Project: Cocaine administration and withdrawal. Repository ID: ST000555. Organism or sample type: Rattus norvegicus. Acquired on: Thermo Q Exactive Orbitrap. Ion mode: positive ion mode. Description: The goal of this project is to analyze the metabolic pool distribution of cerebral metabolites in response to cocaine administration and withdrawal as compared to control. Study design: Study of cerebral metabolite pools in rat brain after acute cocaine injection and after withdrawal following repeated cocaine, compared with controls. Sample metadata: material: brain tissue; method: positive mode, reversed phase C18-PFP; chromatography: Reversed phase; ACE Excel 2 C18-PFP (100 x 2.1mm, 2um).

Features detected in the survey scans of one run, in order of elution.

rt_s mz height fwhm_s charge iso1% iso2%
38 175.2 1.0e7 1 1 8 1
38 156.2 2.8e6 2 1 7 -
38 222.1 9.0e5 1 1 9 14
38 206.1 5.4e5 1 - - -
38 164.1 2.3e5 1 - - -
38 318.2 1.7e5 1 1 23 -
38 106.1 1.3e6 1 - - -
38 104.2 1.2e6 1 - - -
38 367.2 1.0e6 1 1 11 4
38 142.1 4.9e5 2 1 18 -
38 133.2 3.7e5 1 - - -
38 324.9 3.1e5 1 1 14 -
39 184.1 1.2e7 2 1 5 1
39 90.1 6.9e6 2 1 4 -
39 329.9 3.3e5 1 - - -
39 126.1 2.5e5 1 - - -
39 398.9 2.2e5 1 1 12 -
39 134.2 2.0e5 1 - - -
39 292.9 1.8e5 2 - - -
39 147.1 8.6e6 2 - - -
39 216.1 5.2e5 3 1 9 -
39 130.2 1.9e5 3 - - -
40 120.1 1.6e6 2 - - -
40 132.2 2.4e5 2 - - -
40 277.1 2.1e5 2 - - -
40 148.1 5.6e6 2 1 6 2
40 162.2 4.0e6 2 1 11 -
40 258.2 3.4e6 2 1 10 -
40 307.0 2.0e5 2 - - -
40 299.8 1.6e5 2 - - -
40 334.8 4.0e5 2 1 10 -
40 327.8 2.3e5 2 1 22 -
41 198.1 9.4e5 3 1 9 -
41 285.3 2.5e5 2 - - -
41 332.1 1.7e5 2 - - -
41 166.1 1.7e6 2 1 9 8
41 170.1 6.3e5 3 1 10 5
41 169.2 3.9e5 3 - - -
41 121.2 3.4e5 2 1 7 -
41 350.0 3.3e5 2 1 17 15
41 357.0 2.6e5 2 - - -
41 248.1 2.4e5 2 1 10 5
41 241.0 1.9e5 2 1 11 -
41 202.0 1.6e5 3 - - -
42 285.9 1.1e6 2 1 7 5
42 278.9 7.9e5 2 1 9 -
42 205.2 5.5e5 3 - - -
42 99.1 1.6e5 2 1 12 -
42 440.8 4.9e5 2 1 14 8
42 309.1 3.2e5 3 - - -
42 173.1 2.5e5 2 - - -
43 153.0 4.5e5 2 - - -
43 146.2 4.1e5 2 - - -
43 127.2 3.5e5 2 1 8 17
43 782.7 3.1e5 2 1 43 10
43 191.1 2.8e5 2 1 7 -
43 310.1 2.7e5 2 1 18 -
43 529.8 1.5e5 2 1 14 -
43 93.1 1.9e7 5 1 3 1
43 684.8 1.5e6 2 1 23 6
43 124.9 9.0e5 5 - - -
43 514.9 2.3e5 2 1 19 -
43 684.1 2.0e5 2 - - -
43 666.7 1.8e5 2 1 25 12
43 175.2 1.7e5 2 - - -
43 195.9 1.6e5 2 - - -
43 701.2 1.5e5 2 - - -
44 185.0 2.6e6 3 1 7 -
44 104.2 1.9e6 2 1 6 -
44 110.2 1.7e6 6 - - -
44 111.0 1.7e6 5 1 5 -
44 360.0 8.9e5 4 1 13 -
44 701.8 5.4e5 2 1 25 14
44 124.3 2.3e5 2 - - -
44 203.2 1.4e6 2 1 14 -
44 162.1 3.5e5 2 - - -
44 116.1 2.9e7 2 1 6 -
44 230.9 2.1e6 2 1 11 2
44 207.8 4.9e5 2 1 11 -
44 457.9 4.7e5 2 1 17 10
44 222.1 3.1e5 5 - - -
44 176.0 1.8e5 2 - - -
44 336.9 1.6e5 2 - - -
45 230.3 2.1e5 2 - - -
46 198.0 2.1e5 4 1 16 -
47 272.0 2.0e6 2 1 11 2
47 508.8 1.2e6 2 1 15 5
47 255.0 1.5e5 3 1 16 -
48 758.7 3.4e5 3 1 35 7
48 775.7 1.9e5 2 1 21 13
49 175.2 2.1e6 2 1 8 2
49 522.0 1.4e6 3 1 21 6
49 486.7 3.6e5 2 1 21 6
49 118.2 1.6e5 2 - - -
50 504.8 3.4e5 3 1 20 6
51 255.1 2.5e6 2 1 12 2
52 150.1 1.0e6 2 1 11 -
53 683.9 1.1e6 2 1 25 11
53 666.8 1.1e6 2 1 23 7
53 683.3 1.9e5 3 - - -
53 666.2 1.8e5 2 - - -
53 648.8 1.5e5 2 1 33 -
54 278.1 7.0e5 3 1 15 4
55 160.2 3.9e5 2 1 14 -
55 434.0 3.3e5 3 1 21 5
55 136.1 1.8e5 2 - - -
55 416.9 1.5e5 3 1 19 5
56 684.0 8.2e5 2 - - -
56 174.2 1.5e5 2 - - -
57 666.8 6.5e5 2 - - -
57 784.0 1.3e6 2 1 30 7
58 118.1 2.7e7 2 1 5 -
58 234.2 2.0e5 2 - - -
58 234.9 9.7e5 2 1 12 2
58 177.9 1.9e5 2 - - -
59 244.0 6.3e5 2 1 12 -
59 486.9 1.9e5 2 1 25 11
59 146.2 1.1e6 2 1 9 -
61 130.2 2.3e5 2 - - -
62 189.2 2.8e5 2 1 12 -
63 845.9 1.4e6 4 1 27 10
63 828.9 1.2e6 4 1 30 9
63 828.2 2.7e5 3 - - -
63 810.9 1.5e5 4 1 27 10
64 256.2 1.7e5 2 1 14 -
64 170.1 7.8e6 2 1 9 1
64 998.0 4.4e5 2 1 50 8
64 338.9 1.7e5 3 1 22 -
65 845.4 1.9e5 2 - - -
65 130.2 3.3e5 2 - - -
66 169.1 1.3e6 3 - - -
66 336.9 6.4e5 2 1 13 12
66 672.4 3.1e5 1 1 25 -
66 176.0 2.9e5 2 - - -
66 185.1 1.5e5 2 - - -
66 124.1 1.1e6 2 1 10 2
66 504.5 2.0e5 3 1 35 -
67 153.1 2.4e7 2 1 6 4
67 488.6 1.8e5 2 1 21 -
67 304.7 1.8e5 1 1 21 -
67 107.2 1.6e5 1 - - -
67 150.1 3.5e6 2 1 9 -
67 198.1 3.8e5 2 1 12 -
68 102.2 2.9e5 20 - - -
68 990.9 4.8e5 4 1 39 19
68 149.0 2.3e5 3 - - -
68 280.1 4.2e6 2 1 12 -
68 137.1 6.4e5 2 1 8 -
68 123.1 2.2e5 2 - - -
68 230.2 1.6e5 2 1 11 -
69 114.2 7.0e5 2 1 10 -
70 93.1 1.0e6 3 1 5 1
73 166.1 2.5e5 3 - - -
73 282.2 2.1e5 2 1 15 -
73 658.0 1.9e5 2 - - -
73 675.2 2.4e5 3 1 57 16
73 666.6 1.5e5 3 1 41 10
73 667.0 2.1e5 3 - - -
73 756.1 2.1e5 3 - - -
74 738.9 4.5e5 3 1 47 -
74 747.6 3.5e5 3 1 25 8
74 316.2 2.8e5 1 - - -
74 756.9 1.7e5 4 - - -
74 820.1 4.5e5 3 1 16 -
74 837.3 3.5e5 2 1 23 13
75 828.8 6.1e5 2 1 18 3
75 901.2 3.9e5 3 1 31 3
75 900.9 3.2e5 2 1 51 -
75 910.3 2.8e5 2 1 16 5
75 909.5 2.2e5 4 - - -
75 918.1 1.6e5 3 1 42 20
76 202.2 3.7e5 2 1 15 10
76 909.7 3.0e5 3 - - -
76 982.1 2.6e5 2 - - -
76 999.3 1.6e5 2 - - -
76 124.1 5.0e5 2 - - -
76 153.1 5.0e5 2 1 7 -
76 259.1 4.4e5 1 1 13 -
76 107.1 3.2e5 2 1 5 -
76 312.1 2.7e5 3 1 18 11
76 139.0 2.4e5 2 - - -
76 990.6 1.9e5 2 1 44 14
76 348.1 5.2e5 2 1 14 3
76 391.0 1.4e5 1 1 24 -
76 221.2 1.4e5 1 - - -
77 130.1 4.9e5 3 1 13 -
77 332.1 2.1e5 3 1 13 -
77 353.7 1.5e5 1 1 23 6
77 225.1 5.1e6 2 1 11 2
77 241.2 3.3e5 4 1 14 -
77 223.2 2.7e5 2 - - -
77 162.0 2.1e5 3 - - -
77 368.9 1.5e5 2 1 29 -
78 288.8 1.5e5 2 - - -
79 233.1 2.5e5 2 1 18 -
79 374.1 1.8e5 2 - - -
79 190.1 1.4e5 2 - - -
79 488.7 5.8e5 2 1 21 -
79 330.0 1.9e5 2 - - -
79 488.1 1.9e5 3 - - -
